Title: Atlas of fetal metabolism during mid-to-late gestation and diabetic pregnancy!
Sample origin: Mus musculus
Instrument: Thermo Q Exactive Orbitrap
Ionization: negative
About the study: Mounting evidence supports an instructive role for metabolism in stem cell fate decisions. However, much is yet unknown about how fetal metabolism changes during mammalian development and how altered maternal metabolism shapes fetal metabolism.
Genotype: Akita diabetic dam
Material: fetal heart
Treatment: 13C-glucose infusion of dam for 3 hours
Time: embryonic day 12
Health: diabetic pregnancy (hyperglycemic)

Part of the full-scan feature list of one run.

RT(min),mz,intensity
0.48,182.9964,3.2e4
0.48,166.0826,1.1e4
0.48,184.9945,1.1e4
0.65,183.0298,6.9e4
0.65,166.1096,2.6e4
0.88,182.9443,2.2e4
0.88,146.9859,8.9e3
0.94,501.0526,9.1e3
0.99,166.0647,1.6e4
1.05,118.9027,7.9e3
1.11,166.0313,2.8e4
1.11,398.1329,1.0e4
1.22,123.0436,8.8e3
1.43,353.2144,2.4e5
1.48,297.0466,2.3e5
1.48,840.5365,2.3e5
1.48,325.2476,2.2e5
1.48,77.5892,2.1e5
1.48,136.8213,1.8e5
1.52,91.0203,1.4e5
1.57,401.1993,2.3e5
1.57,463.1643,2.0e5
1.57,265.0968,1.9e5
1.57,96.9578,1.9e5
1.57,341.2692,1.8e5
1.57,441.2506,1.8e5
1.57,249.1489,1.7e5
1.57,355.2841,1.4e5
1.61,257.2116,2.3e5
1.61,315.2167,2.2e5
1.66,297.1695,2.3e5
1.66,309.2057,2.0e5
1.70,395.2433,2.3e5
1.70,393.2761,2.3e5
1.70,221.1534,2.2e5
1.70,330.2636,2.1e5
1.70,79.9552,1.9e5
1.70,798.5415,1.6e5
1.70,267.1233,1.6e5
1.75,299.2214,2.4e5
